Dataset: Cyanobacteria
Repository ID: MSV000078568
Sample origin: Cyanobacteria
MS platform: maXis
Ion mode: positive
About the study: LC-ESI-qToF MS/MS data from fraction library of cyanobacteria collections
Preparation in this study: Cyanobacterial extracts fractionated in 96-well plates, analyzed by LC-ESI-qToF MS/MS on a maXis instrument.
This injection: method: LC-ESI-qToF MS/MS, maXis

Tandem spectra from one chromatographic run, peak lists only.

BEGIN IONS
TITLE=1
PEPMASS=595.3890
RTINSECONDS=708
525.281 100
226.948 43
362.922 41
558.577 36
558.539 35
294.928 34
526.291 32
158.960 31
527.295 30
430.904 29
593.284 27
257.098 25
593.397 25
575.635 24
528.078 23
312.319 23
321.861 22
282.318 21
END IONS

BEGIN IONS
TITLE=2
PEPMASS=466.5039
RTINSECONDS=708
464.506 100
226.953 97
463.768 92
129.987 86
463.277 81
265.958 73
464.304 64
242.241 51
127.143 46
399.258 45
184.887 44
200.093 44
373.219 43
385.742 43
188.069 42
426.339 42
352.809 41
396.415 41
END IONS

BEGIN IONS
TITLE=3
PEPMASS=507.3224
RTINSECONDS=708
507.319 100
504.510 31
437.231 22
441.291 15
505.326 14
228.101 14
241.204 13
466.494 12
505.278 11
257.261 10
504.366 9
107.971 9
505.522 8
372.155 8
438.246 8
254.281 8
465.297 8
287.130 7
END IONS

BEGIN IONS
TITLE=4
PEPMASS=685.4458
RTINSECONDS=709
683.430 100
226.951 19
362.917 14
359.210 13
329.169 9
665.463 8
265.958 8
158.965 8
683.707 7
235.129 6
275.164 6
360.227 6
331.175 6
361.228 6
494.558 6
592.624 6
226.982 6
229.132 5
END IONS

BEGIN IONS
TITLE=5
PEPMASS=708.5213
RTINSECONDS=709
663.446 100
495.261 91
551.322 77
664.448 63
496.263 54
552.328 26
439.200 24
607.384 22
665.463 18
226.950 17
440.200 16
608.390 15
497.272 13
705.529 11
265.963 10
706.521 9
197.979 9
383.134 8
END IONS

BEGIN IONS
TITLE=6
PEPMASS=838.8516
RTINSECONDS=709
226.949 100
362.927 40
173.076 37
702.860 25
566.882 22
430.913 17
835.553 16
772.492 15
158.962 15
771.482 15
770.860 15
294.939 14
265.953 12
240.960 10
634.838 9
634.874 9
494.562 8
525.356 8
END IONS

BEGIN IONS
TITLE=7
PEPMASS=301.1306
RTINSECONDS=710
255.168 100
184.889 91
277.066 80
253.863 78
299.176 74
END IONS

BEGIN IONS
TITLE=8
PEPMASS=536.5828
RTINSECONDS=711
536.576 100
265.959 14
284.291 12
494.525 11
533.542 6
534.561 5
492.545 5
285.296 4
336.918 4
263.153 4
469.331 3
521.552 3
533.574 3
227.127 3
226.952 3
129.983 3
214.217 3
424.441 3
END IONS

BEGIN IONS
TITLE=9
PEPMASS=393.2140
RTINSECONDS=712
158.963 100
149.022 82
226.950 78
225.045 44
268.303 44
291.208 43
391.702 43
156.943 40
223.103 40
151.092 38
191.039 37
309.112 35
275.147 34
52.068 32
176.068 32
END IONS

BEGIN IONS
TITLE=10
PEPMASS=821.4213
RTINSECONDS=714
685.437 100
686.440 60
226.950 43
687.443 25
162.126 14
397.243 13
469.927 13
704.441 12
156.141 12
817.509 11
486.285 10
284.857 10
467.265 10
156.097 10
302.146 10
160.105 9
300.970 9
165.090 9
END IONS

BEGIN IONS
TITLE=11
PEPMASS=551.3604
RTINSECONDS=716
482.265 100
481.272 89
549.331 69
549.483 59
467.187 58
156.074 56
111.040 53
503.245 51
226.953 50
508.549 50
549.381 50
333.843 47
461.252 47
549.670 47
509.532 46
304.120 44
380.151 44
450.514 44
END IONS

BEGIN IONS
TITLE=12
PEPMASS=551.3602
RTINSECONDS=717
551.353 100
481.256 20
548.573 14
254.284 12
549.340 11
199.091 11
238.256 10
214.255 10
482.269 9
162.080 9
412.026 9
287.108 9
406.382 9
507.345 9
111.041 8
285.091 8
521.297 8
492.541 8
END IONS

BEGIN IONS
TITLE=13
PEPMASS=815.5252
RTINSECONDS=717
151.128 100
150.126 88
685.435 63
226.952 53
485.784 33
540.879 22
813.565 22
578.458 20
301.192 19
475.265 19
263.075 19
158.965 18
236.132 18
686.445 18
793.554 18
485.297 17
157.147 17
197.971 17
END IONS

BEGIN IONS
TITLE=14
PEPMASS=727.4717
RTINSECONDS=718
685.434 100
686.437 57
687.439 12
END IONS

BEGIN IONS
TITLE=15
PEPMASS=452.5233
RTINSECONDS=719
452.519 100
351.687 8
435.218 7
414.260 7
218.912 7
450.281 7
393.199 7
450.746 7
326.879 7
413.263 6
437.438 6
158.961 6
449.283 6
412.055 6
448.669 6
329.027 6
340.917 6
450.449 6
END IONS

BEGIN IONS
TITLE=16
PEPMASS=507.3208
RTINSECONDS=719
507.322 100
504.413 13
441.290 12
439.163 11
226.955 11
304.967 10
437.229 10
504.520 10
470.298 9
496.294 8
242.924 8
505.286 8
158.965 8
258.890 8
505.526 7
446.211 7
282.314 7
433.741 7
END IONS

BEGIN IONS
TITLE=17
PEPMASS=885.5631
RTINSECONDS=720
885.550 100
226.948 21
494.573 17
825.536 16
158.962 14
826.524 14
524.817 13
482.794 13
883.746 12
815.514 12
533.852 11
486.953 11
816.513 11
381.869 11
430.913 11
837.557 11
525.282 11
560.399 11
END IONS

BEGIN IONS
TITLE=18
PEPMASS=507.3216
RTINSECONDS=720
507.325 100
437.229 22
226.950 15
227.092 14
504.411 14
129.995 13
505.334 12
441.286 11
504.524 11
228.108 10
375.953 9
505.428 9
177.126 9
265.967 9
130.990 9
305.156 9
178.116 9
438.242 9
END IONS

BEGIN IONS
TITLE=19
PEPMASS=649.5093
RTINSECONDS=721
407.272 100
226.947 93
362.931 58
477.348 53
211.058 52
198.051 44
507.361 43
347.255 42
138.027 41
240.100 41
243.936 41
379.918 41
647.456 39
281.133 38
478.363 36
592.471 36
253.113 36
205.082 34
END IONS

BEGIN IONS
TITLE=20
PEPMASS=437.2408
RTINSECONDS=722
434.396 100
349.289 94
391.418 94
391.300 83
184.943 77
320.940 77
252.950 69
301.242 69
393.287 68
198.025 65
373.290 65
302.253 63
233.037 62
301.040 62
371.250 62
392.344 60
149.060 57
231.144 57
END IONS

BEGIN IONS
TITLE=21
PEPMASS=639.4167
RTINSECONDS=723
363.017 100
569.458 97
227.008 96
570.461 84
130.019 81
637.523 81
597.638 61
364.029 60
433.024 58
271.212 51
233.037 48
432.485 48
636.045 48
637.457 48
340.412 47
636.479 47
167.107 45
636.577 45
END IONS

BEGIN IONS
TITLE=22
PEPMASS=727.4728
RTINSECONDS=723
685.608 100
686.610 66
657.530 21
216.978 18
252.945 16
725.602 13
159.001 13
354.998 11
227.170 10
247.261 10
512.447 10
130.023 9
687.499 9
219.151 9
517.447 9
319.871 9
423.348 9
457.389 9
END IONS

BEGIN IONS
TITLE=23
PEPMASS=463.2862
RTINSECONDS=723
227.012 100
159.003 99
428.343 88
149.065 78
275.229 71
461.397 68
254.202 63
127.073 60
136.063 58
322.247 58
461.361 58
243.191 55
381.227 55
393.298 55
394.309 53
348.038 52
189.212 51
219.068 51
END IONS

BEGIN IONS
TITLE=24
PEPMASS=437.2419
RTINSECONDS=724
435.332 100
320.948 84
434.455 64
184.936 56
177.214 54
351.206 50
375.381 50
173.122 46
289.020 46
434.309 46
271.045 44
215.159 43
252.946 43
227.005 41
198.176 40
149.167 39
435.383 39
109.134 38
END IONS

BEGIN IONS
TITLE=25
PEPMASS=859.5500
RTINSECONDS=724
227.009 100
266.025 83
353.159 59
122.123 54
318.947 48
273.245 47
639.582 47
806.053 47
843.344 46
741.175 45
776.940 45
857.793 45
257.140 44
291.186 44
545.265 44
571.909 44
515.466 43
310.967 42
END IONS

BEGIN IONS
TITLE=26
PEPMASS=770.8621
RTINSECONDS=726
226.949 100
498.900 35
634.867 25
430.914 24
158.963 23
566.886 22
227.950 14
499.890 14
362.927 14
768.786 13
265.962 11
108.081 9
435.453 8
209.040 8
702.378 8
521.463 7
550.321 7
639.407 7
END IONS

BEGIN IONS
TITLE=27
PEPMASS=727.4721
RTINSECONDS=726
685.426 100
686.433 86
687.428 28
658.366 17
725.478 17
243.954 16
387.272 14
591.908 14
133.029 14
308.228 14
701.782 14
450.296 13
538.346 13
642.424 13
164.022 13
525.837 13
311.279 13
331.236 13
END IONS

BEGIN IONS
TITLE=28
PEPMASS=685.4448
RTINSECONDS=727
683.433 100
362.925 15
271.080 12
361.230 12
158.961 11
226.948 11
291.150 9
681.736 9
681.425 8
625.329 8
305.120 8
361.154 8
277.164 7
337.138 7
362.240 7
122.099 7
235.129 7
239.117 7
END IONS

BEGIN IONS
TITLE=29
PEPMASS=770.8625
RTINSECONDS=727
226.950 100
158.962 75
430.910 56
566.887 54
498.897 40
702.870 33
362.927 24
634.876 21
265.958 20
547.860 15
108.077 14
499.900 13
613.407 13
340.141 13
433.245 12
145.095 12
226.740 12
469.920 12
END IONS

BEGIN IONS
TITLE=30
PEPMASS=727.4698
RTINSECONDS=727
685.434 100
686.432 82
226.951 37
687.451 26
258.211 25
295.190 24
725.396 23
524.821 22
498.911 20
415.370 18
172.112 18
608.359 18
320.867 17
682.547 17
158.964 17
156.136 17
279.128 17
642.385 17
END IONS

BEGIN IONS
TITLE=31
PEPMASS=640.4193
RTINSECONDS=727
597.482 100
469.924 66
235.136 55
603.123 52
337.134 47
259.085 46
446.988 46
594.639 46
226.949 45
570.325 45
403.334 43
265.959 42
301.171 42
333.956 41
564.551 41
618.974 41
130.986 40
192.106 39
END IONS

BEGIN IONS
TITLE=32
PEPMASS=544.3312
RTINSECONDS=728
156.137 100
541.121 100
544.325 100
466.408 84
542.120 75
172.115 43
467.407 19
541.318 18
157.139 14
214.125 12
541.835 12
542.567 12
342.890 10
95.086 10
507.797 10
138.107 9
542.298 9
213.903 9
END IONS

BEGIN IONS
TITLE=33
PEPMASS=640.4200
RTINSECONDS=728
569.312 100
430.913 93
265.958 91
553.293 88
637.378 88
278.242 79
436.961 69
234.792 68
241.172 66
254.287 65
364.933 65
299.125 63
637.650 63
498.937 61
129.990 60
201.158 60
242.965 60
368.390 60
END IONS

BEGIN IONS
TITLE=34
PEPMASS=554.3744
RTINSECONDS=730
554.367 100
551.353 40
211.099 19
552.355 15
210.092 13
552.607 12
551.820 8
212.108 7
536.349 7
551.628 7
244.076 6
196.130 5
550.623 5
265.958 5
362.924 4
503.232 4
286.096 4
108.079 4
END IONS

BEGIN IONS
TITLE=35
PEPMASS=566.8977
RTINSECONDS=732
226.950 100
362.927 66
294.940 43
430.911 33
158.965 30
522.557 14
363.932 13
227.957 13
522.331 10
464.533 9
264.276 9
159.967 9
301.131 9
381.352 8
497.373 8
563.603 8
294.870 8
495.103 8
END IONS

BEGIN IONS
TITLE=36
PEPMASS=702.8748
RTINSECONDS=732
226.951 100
430.914 68
158.964 48
362.925 39
566.888 31
431.920 23
498.897 22
223.123 12
294.933 12
227.950 11
432.931 11
699.485 10
499.893 9
700.902 9
265.966 8
339.209 8
340.201 8
460.796 8
END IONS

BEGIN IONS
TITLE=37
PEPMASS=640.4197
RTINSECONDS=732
569.301 100
265.959 59
401.940 56
200.160 48
404.908 46
226.952 44
516.416 44
230.047 41
272.203 39
255.838 37
248.211 36
409.161 34
183.093 33
197.136 33
234.122 33
511.332 33
181.082 33
271.320 33
END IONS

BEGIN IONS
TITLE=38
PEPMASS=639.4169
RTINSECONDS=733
639.410 100
569.309 21
226.952 13
637.359 12
233.127 7
363.935 7
221.972 7
276.092 7
317.221 7
521.577 6
204.167 6
430.926 6
230.935 5
273.145 5
158.961 5
194.118 5
236.035 5
300.971 5
END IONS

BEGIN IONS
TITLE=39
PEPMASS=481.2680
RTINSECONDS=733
481.262 100
441.299 23
479.324 10
478.534 10
415.250 8
258.071 8
329.242 8
234.024 8
443.266 8
283.177 8
252.162 7
302.146 7
210.041 7
254.113 7
213.104 7
174.932 7
315.156 7
197.967 6
END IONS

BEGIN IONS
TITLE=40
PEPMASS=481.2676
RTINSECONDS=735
481.264 100
478.309 17
442.299 17
479.257 15
441.298 15
474.802 14
199.094 12
219.119 11
297.926 10
479.319 10
355.178 9
156.988 9
443.303 9
227.125 9
228.049 9
479.400 8
259.804 8
478.343 8
END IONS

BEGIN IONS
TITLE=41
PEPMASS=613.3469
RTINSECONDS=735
613.339 100
263.168 25
609.649 16
264.169 14
611.652 12
226.949 11
611.336 11
609.698 11
364.929 10
481.256 10
177.120 10
247.127 10
252.876 9
268.296 9
553.368 9
431.912 9
511.228 9
193.118 8
END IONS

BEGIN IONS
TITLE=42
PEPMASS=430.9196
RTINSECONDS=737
226.951 100
158.963 17
429.319 15
429.169 14
227.955 14
294.938 13
362.930 10
429.240 8
162.008 7
93.927 7
145.946 7
295.941 7
281.131 6
387.032 6
177.126 6
224.943 6
362.186 6
361.232 5
END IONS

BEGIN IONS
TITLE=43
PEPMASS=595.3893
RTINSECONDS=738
595.383 100
226.954 14
362.924 12
268.299 10
526.290 9
282.324 8
525.287 8
592.419 8
214.017 8
294.142 7
538.622 7
229.124 7
556.857 7
525.137 7
324.944 6
551.614 6
352.893 6
361.111 6
END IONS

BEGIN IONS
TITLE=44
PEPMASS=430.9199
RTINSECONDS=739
226.950 100
429.316 15
158.967 14
294.939 9
429.370 7
362.922 6
362.204 5
161.013 5
165.087 5
185.888 5
208.880 5
428.315 5
178.137 4
295.122 4
317.247 4
415.266 4
227.954 4
363.129 4
END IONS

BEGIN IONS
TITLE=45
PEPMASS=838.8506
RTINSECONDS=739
226.950 100
566.890 48
430.914 22
702.868 17
294.946 16
362.929 16
498.911 15
158.962 13
770.855 12
771.490 12
265.965 11
634.875 10
568.883 9
522.362 8
537.904 8
396.169 8
173.074 7
173.120 7
END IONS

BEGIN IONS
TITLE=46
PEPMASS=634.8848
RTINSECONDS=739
226.952 100
158.963 55
430.914 52
362.926 51
631.492 38
632.497 21
363.934 17
294.933 12
569.303 12
498.900 10
431.923 10
122.094 8
306.245 8
495.847 7
298.920 7
419.225 7
257.135 7
628.869 7
END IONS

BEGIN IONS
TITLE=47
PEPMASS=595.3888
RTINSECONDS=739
595.382 100
525.284 36
226.951 16
362.924 12
592.679 11
353.066 9
526.312 7
227.955 7
469.237 7
593.383 7
184.884 7
158.963 7
349.180 7
429.240 7
550.598 7
536.554 6
593.287 6
430.906 6
END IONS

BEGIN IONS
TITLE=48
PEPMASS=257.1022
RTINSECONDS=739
185.083 100
249.105 86
213.150 84
218.115 80
255.160 76
177.076 75
189.161 69
END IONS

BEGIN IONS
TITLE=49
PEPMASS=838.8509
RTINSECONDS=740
226.950 100
702.856 35
362.928 30
770.839 24
566.888 22
634.881 16
498.904 13
770.899 10
635.881 9
771.478 9
430.909 8
158.960 7
437.189 7
617.413 7
156.131 7
171.063 7
106.951 7
243.946 7
END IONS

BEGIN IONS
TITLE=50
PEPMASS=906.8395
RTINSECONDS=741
226.952 100
430.916 30
702.869 28
362.923 20
903.566 20
634.874 19
158.963 18
294.934 16
498.906 16
770.863 14
566.888 11
904.571 11
838.840 10
265.963 10
494.576 10
522.248 10
703.863 9
635.879 9
END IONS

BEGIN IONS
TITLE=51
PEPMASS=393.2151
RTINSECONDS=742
393.209 100
158.967 12
226.944 6
391.182 5
235.161 4
215.084 4
238.168 4
151.036 4
329.180 3
325.069 3
234.088 3
348.782 3
END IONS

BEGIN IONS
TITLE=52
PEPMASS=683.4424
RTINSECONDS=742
683.434 100
613.340 14
226.952 10
550.913 7
362.922 7
306.172 6
431.911 6
477.899 6
189.090 6
311.296 6
320.235 6
362.940 6
407.865 6
276.167 6
670.426 6
480.884 6
265.960 6
596.394 5
END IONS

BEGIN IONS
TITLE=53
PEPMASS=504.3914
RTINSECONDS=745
504.385 100
437.238 16
501.307 7
226.948 6
388.855 5
438.244 5
501.521 5
304.982 5
133.083 4
320.879 4
501.344 4
459.214 4
464.962 4
499.323 4
502.535 4
502.335 4
261.130 4
499.755 3
END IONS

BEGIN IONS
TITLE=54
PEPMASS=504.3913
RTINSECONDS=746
504.384 100
437.232 5
256.260 3
502.322 2
226.949 2
265.957 2
501.344 2
435.729 2
388.836 2
184.889 2
502.391 1
155.071 1
203.115 1
298.166 1
496.297 1
302.107 1
171.060 1
300.964 1
END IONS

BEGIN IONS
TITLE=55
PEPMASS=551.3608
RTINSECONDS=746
508.545 100
481.262 66
482.263 32
543.732 30
509.542 29
141.960 27
549.583 26
259.120 26
548.600 26
284.296 24
184.893 23
158.966 23
464.519 22
226.952 22
467.195 22
503.257 22
413.264 21
282.318 20
END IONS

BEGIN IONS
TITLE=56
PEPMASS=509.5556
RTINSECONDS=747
509.554 100
507.319 47
507.806 27
285.295 23
226.948 14
256.263 11
210.115 10
242.992 10
318.794 10
434.264 10
441.302 10
469.321 10
184.883 9
435.235 9
256.293 9
372.910 9
135.000 9
171.065 9
END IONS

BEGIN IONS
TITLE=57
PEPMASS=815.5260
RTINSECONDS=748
430.914 100
226.950 85
362.919 76
378.217 66
472.908 64
227.959 60
325.050 58
732.149 58
158.964 57
472.999 56
476.295 56
457.302 55
755.407 54
813.564 54
678.493 52
713.906 52
392.189 51
456.307 51
END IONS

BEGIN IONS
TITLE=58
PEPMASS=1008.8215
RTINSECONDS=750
494.566 100
226.949 47
362.924 38
495.556 24
498.893 20
430.909 20
566.896 18
158.963 16
496.570 14
167.152 12
877.849 12
466.536 11
508.310 11
451.210 10
733.004 10
995.474 9
401.167 9
946.331 9
END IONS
